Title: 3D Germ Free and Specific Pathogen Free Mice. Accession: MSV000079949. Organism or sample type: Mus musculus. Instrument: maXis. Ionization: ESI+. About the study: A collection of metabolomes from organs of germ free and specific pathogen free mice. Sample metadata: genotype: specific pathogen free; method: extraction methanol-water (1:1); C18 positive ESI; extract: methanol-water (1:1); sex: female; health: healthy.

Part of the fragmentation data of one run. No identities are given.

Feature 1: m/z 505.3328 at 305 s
101.851 (14.17) 135.087 (12.55) 139.026 (11.54) 139.080 (11.74) 211.029 (15.99) 231.212 (12.95) 240.134 (10.73) 301.007 (12.76)
312.979 (10.32) 319.186 (10.32) 337.190 (10.73) 342.055 (12.95) 375.183 (11.74) 413.153 (10.73) 413.271 (13.56) 414.027 (11.54)
497.718 (11.13) 505.332 (100.00)

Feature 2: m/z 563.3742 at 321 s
113.000 (12.38) 130.098 (13.54) 131.004 (11.69) 199.115 (14.22) 274.073 (14.67) 303.060 (14.67) 307.192 (13.76) 322.120 (12.38)
332.342 (13.31) 357.137 (16.75) 372.808 (12.38) 401.153 (12.16) 414.772 (13.31) 417.176 (13.76) 421.034 (11.24) 517.292 (11.24)
527.035 (11.47) 563.379 (100.00)

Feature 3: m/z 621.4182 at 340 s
118.007 (12.79) 124.084 (13.81) 133.085 (14.32) 259.202 (13.55) 329.114 (12.54) 381.036 (14.32) 401.201 (16.88) 455.084 (13.55)
477.133 (12.79) 478.980 (13.05) 479.986 (17.14) 483.026 (12.54) 501.843 (13.81) 509.729 (18.42) 559.849 (14.83) 588.917 (15.34)
607.356 (15.86) 621.417 (100.00)

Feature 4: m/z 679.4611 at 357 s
99.086 (13.70) 110.080 (14.51) 111.059 (16.56) 120.087 (12.48) 127.089 (13.09) 129.111 (16.36) 239.094 (9.81) 256.868 (12.68)
292.903 (19.23) 320.904 (10.22) 327.048 (13.70) 350.988 (11.66) 372.056 (13.70) 375.084 (10.63) 495.031 (12.48) 583.210 (11.66)
617.105 (10.22) 679.456 (100.00)

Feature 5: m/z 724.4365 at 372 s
80.960 (16.04) 106.095 (14.50) 155.111 (15.16) 190.241 (11.21) 307.129 (11.21) 315.045 (14.50) 385.168 (10.77) 394.754 (11.65)
413.817 (12.08) 437.191 (100.00) 437.253 (12.74) 438.197 (38.01) 439.204 (29.66) 440.239 (12.08) 499.895 (10.55) 538.930 (12.30)
613.201 (13.62) 635.932 (10.99)

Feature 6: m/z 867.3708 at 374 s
155.086 (3.33) 175.045 (3.27) 223.055 (4.65) 262.158 (3.96) 336.949 (3.22) 381.843 (3.33) 430.327 (3.56) 437.193 (6.95)
451.948 (3.45) 453.168 (100.00) 453.267 (7.35) 454.114 (4.31) 454.171 (15.91) 454.236 (5.29) 455.168 (11.03) 465.559 (3.68)
542.341 (3.50) 736.073 (3.33)

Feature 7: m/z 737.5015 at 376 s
117.099 (12.93) 215.150 (9.50) 233.184 (10.83) 315.875 (10.08) 322.148 (10.46) 355.051 (10.46) 389.910 (9.50) 419.184 (11.22)
421.123 (11.60) 437.193 (13.12) 438.214 (19.01) 468.304 (12.93) 471.937 (9.31) 528.945 (9.12) 642.274 (12.16) 643.100 (10.46)
699.271 (9.31) 737.501 (100.00)

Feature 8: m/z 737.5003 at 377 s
115.997 (7.10) 182.089 (7.46) 192.079 (7.46) 217.105 (7.22) 275.118 (6.98) 289.011 (7.10) 351.148 (7.22) 410.121 (7.82)
434.718 (7.94) 455.191 (6.62) 498.070 (6.62) 517.189 (6.74) 556.229 (7.22) 566.974 (6.50) 567.036 (6.62) 597.205 (6.62)
700.309 (6.98) 737.501 (100.00)

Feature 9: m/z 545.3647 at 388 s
107.092 (16.91) 109.107 (13.81) 117.083 (14.76) 125.109 (18.81) 171.122 (12.62) 187.155 (12.14) 196.980 (15.23) 203.177 (14.05)
289.927 (13.10) 292.158 (15.00) 332.889 (14.05) 336.085 (13.81) 347.269 (12.62) 361.273 (13.10) 362.150 (12.85) 393.912 (13.57)
484.066 (16.43) 545.363 (100.00)

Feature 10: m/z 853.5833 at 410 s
78.872 (19.95) 117.098 (14.43) 151.053 (11.78) 233.175 (14.18) 256.146 (15.62) 346.111 (13.22) 371.160 (12.74) 391.268 (14.18)
394.718 (12.26) 459.284 (13.46) 460.252 (12.26) 461.250 (12.98) 518.319 (33.64) 691.970 (11.78) 788.060 (13.22) 792.452 (12.50)
807.994 (17.55) 853.588 (100.00)

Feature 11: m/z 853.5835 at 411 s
104.119 (16.59) 117.099 (18.46) 185.078 (13.09) 231.124 (17.76) 235.100 (12.15) 236.098 (15.65) 349.054 (12.38) 408.316 (12.38)
459.241 (17.99) 473.259 (13.32) 518.328 (12.15) 526.282 (12.15) 529.640 (15.19) 538.376 (14.72) 649.381 (12.15) 713.660 (13.78)
744.977 (13.32) 853.586 (100.00)

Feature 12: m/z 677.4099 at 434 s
88.868 (10.88) 89.066 (17.09) 102.071 (9.12) 183.836 (14.76) 184.077 (100.00) 349.237 (26.61) 350.227 (10.68) 351.177 (9.32)
381.253 (9.90) 384.150 (9.12) 402.225 (9.52) 419.273 (11.26) 422.246 (10.10) 475.268 (10.10) 534.320 (10.10) 617.307 (9.90)
641.392 (9.71) 677.407 (40.58)

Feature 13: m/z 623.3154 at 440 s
60.041 (10.95) 184.076 (100.00) 185.080 (15.04) 239.014 (9.10) 256.976 (9.10) 265.007 (11.35) 275.147 (8.05) 283.022 (29.42)
341.305 (25.73) 346.037 (8.05) 346.167 (7.78) 380.268 (7.92) 382.298 (8.18) 443.252 (18.08) 461.267 (12.67) 478.002 (9.50)
587.360 (7.92) 623.312 (22.03)

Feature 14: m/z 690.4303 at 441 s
104.114 (11.07) 144.078 (11.70) 145.067 (12.34) 184.076 (100.00) 185.090 (14.69) 191.075 (11.28) 198.059 (11.07) 209.079 (13.62)
227.126 (11.28) 232.080 (15.11) 238.011 (11.07) 302.219 (12.55) 342.324 (15.11) 365.138 (19.15) 374.229 (11.49) 393.252 (13.83)
476.092 (11.49) 643.352 (11.91)

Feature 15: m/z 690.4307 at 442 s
184.077 (100.00) 184.179 (9.73) 205.089 (10.75) 278.070 (11.60) 301.132 (10.41) 315.197 (10.24) 321.147 (9.56) 339.282 (9.56)
343.233 (9.22) 367.213 (13.99) 367.298 (9.73) 371.152 (9.56) 445.329 (10.58) 521.714 (10.07) 585.954 (10.75) 671.537 (10.58)
672.415 (13.31) 690.430 (17.75)

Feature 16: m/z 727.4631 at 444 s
116.995 (12.93) 137.016 (14.55) 184.078 (22.17) 201.081 (12.93) 216.116 (12.47) 256.053 (15.93) 259.167 (14.78) 265.014 (14.09)
305.067 (19.63) 362.328 (14.32) 367.214 (18.48) 387.137 (13.62) 422.226 (13.62) 437.204 (12.93) 487.269 (15.48) 571.152 (13.39)
631.349 (13.39) 727.457 (100.00)

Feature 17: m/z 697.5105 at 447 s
115.079 (12.71) 157.122 (12.71) 184.077 (100.00) 186.088 (10.25) 287.084 (12.71) 301.145 (11.19) 345.231 (11.38) 379.245 (10.63)
380.244 (17.27) 382.220 (10.44) 416.210 (11.19) 422.229 (15.56) 436.709 (11.77) 472.974 (10.82) 495.323 (11.00) 526.282 (10.25)
561.379 (9.87) 660.433 (11.96)

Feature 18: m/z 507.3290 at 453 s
136.939 (11.93) 167.115 (13.18) 177.089 (11.30) 185.140 (11.71) 197.008 (10.46) 217.101 (12.76) 251.153 (10.46) 316.720 (15.27)
338.824 (13.18) 345.235 (11.09) 368.317 (14.44) 369.239 (12.98) 381.191 (12.98) 384.302 (11.09) 444.256 (10.67) 461.332 (10.67)
462.270 (14.65) 507.328 (100.00)

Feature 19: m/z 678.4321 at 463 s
104.114 (8.40) 123.050 (9.13) 184.079 (100.00) 210.112 (9.42) 345.235 (8.70) 347.214 (15.22) 374.149 (8.98) 375.246 (11.30)
375.272 (10.72) 376.252 (8.55) 379.210 (12.03) 380.206 (8.70) 384.127 (9.13) 399.249 (8.26) 517.346 (7.97) 607.009 (8.12)
649.402 (9.42) 678.434 (16.38)

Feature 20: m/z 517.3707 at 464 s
93.076 (11.71) 107.970 (14.18) 143.024 (14.42) 189.135 (18.24) 205.128 (16.21) 219.136 (16.89) 245.073 (17.57) 276.154 (13.96)
293.169 (11.04) 345.320 (10.81) 373.234 (13.73) 389.250 (15.32) 390.193 (11.04) 411.124 (12.61) 442.925 (11.04) 447.293 (20.28)
505.341 (15.09) 517.370 (100.00)

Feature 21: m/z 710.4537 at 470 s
165.115 (9.39) 184.078 (100.00) 185.080 (10.92) 306.193 (11.43) 308.000 (10.92) 315.158 (12.96) 321.236 (14.67) 323.145 (10.41)
341.315 (14.16) 351.254 (10.41) 361.232 (9.22) 449.365 (10.41) 505.406 (10.58) 524.378 (12.96) 569.002 (9.39) 614.106 (9.73)
660.420 (18.95) 708.493 (19.29)

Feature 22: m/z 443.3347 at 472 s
109.073 (11.83) 123.118 (12.90) 133.073 (15.48) 142.949 (14.40) 159.119 (13.33) 162.127 (12.26) 165.025 (15.05) 166.936 (13.33)
174.094 (12.68) 181.122 (13.77) 192.107 (12.48) 194.124 (12.68) 203.070 (12.68) 260.022 (12.90) 260.118 (12.90) 408.179 (12.26)
441.161 (14.20) 443.334 (100.00)

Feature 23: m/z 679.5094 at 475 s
184.077 (28.81) 186.110 (4.90) 207.012 (4.53) 213.967 (5.40) 285.981 (5.04) 328.195 (4.39) 343.697 (4.39) 349.232 (4.61)
351.249 (100.00) 352.001 (4.25) 352.251 (19.87) 371.949 (4.68) 394.125 (4.25) 407.228 (4.75) 421.176 (4.39) 474.458 (4.25)
677.439 (5.04) 677.484 (5.62)

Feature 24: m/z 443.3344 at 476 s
87.050 (6.96) 125.065 (6.03) 135.087 (5.34) 147.119 (5.57) 163.020 (6.03) 173.141 (5.45) 182.134 (6.38) 203.075 (5.57)
225.117 (5.34) 226.219 (5.45) 237.113 (5.92) 245.179 (6.26) 311.257 (6.96) 314.312 (8.36) 346.270 (10.21) 379.098 (7.89)
387.223 (6.61) 443.334 (100.00)

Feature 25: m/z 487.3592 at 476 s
83.093 (8.90) 135.117 (6.95) 138.996 (8.48) 152.942 (7.79) 186.946 (8.07) 193.089 (7.79) 231.215 (8.62) 239.030 (7.79)
242.302 (7.65) 252.137 (10.99) 284.175 (8.48) 304.289 (7.79) 315.218 (7.65) 352.251 (7.09) 427.211 (12.24) 428.219 (7.37)
485.367 (7.09) 487.358 (100.00)

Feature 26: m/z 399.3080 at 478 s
125.007 (14.51) 147.133 (12.18) 187.986 (9.60) 191.031 (10.30) 201.162 (12.18) 203.146 (9.60) 209.059 (17.33) 222.871 (11.47)
223.109 (9.37) 233.145 (15.69) 265.254 (13.35) 296.305 (12.18) 337.212 (13.82) 351.356 (11.47) 373.780 (10.54) 396.461 (10.54)
397.237 (13.82) 399.308 (100.00)

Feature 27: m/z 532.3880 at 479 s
89.016 (16.96) 107.856 (19.00) 108.092 (20.18) 118.109 (18.71) 143.022 (58.77) 175.134 (23.39) 176.135 (31.58) 264.148 (19.89)
265.182 (18.42) 275.711 (17.25) 362.237 (18.42) 376.253 (18.71) 395.255 (22.52) 403.977 (20.76) 516.425 (17.83) 529.314 (25.73)
529.443 (17.25) 532.391 (100.00)

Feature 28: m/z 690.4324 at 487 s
184.075 (100.00) 185.077 (22.51) 277.168 (10.09) 277.218 (9.50) 287.061 (10.09) 333.242 (8.62) 335.256 (57.32) 336.221 (8.92)
336.257 (15.93) 337.270 (9.65) 338.264 (12.13) 339.271 (10.09) 347.262 (8.62) 377.226 (14.33) 377.264 (31.71) 495.261 (10.68)
687.433 (9.65) 690.431 (10.38)

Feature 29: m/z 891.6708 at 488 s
175.150 (3.74) 183.909 (3.68) 184.075 (11.41) 255.068 (4.46) 355.171 (3.74) 377.265 (10.16) 378.261 (4.52) 382.850 (3.86)
394.244 (3.80) 479.442 (3.74) 534.831 (4.04) 537.395 (100.00) 537.469 (4.57) 537.629 (5.47) 538.397 (47.29) 539.393 (8.62)
540.396 (5.17) 637.210 (3.74)

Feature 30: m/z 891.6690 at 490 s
180.897 (5.32) 184.075 (17.05) 202.207 (4.03) 377.274 (5.61) 380.423 (3.96) 411.205 (5.18) 522.009 (4.03) 532.159 (4.75)
536.685 (4.10) 537.275 (4.39) 537.392 (100.00) 537.593 (4.61) 538.398 (19.86) 539.401 (7.84) 579.294 (4.39) 608.395 (4.61)
792.429 (4.17) 856.553 (4.61)
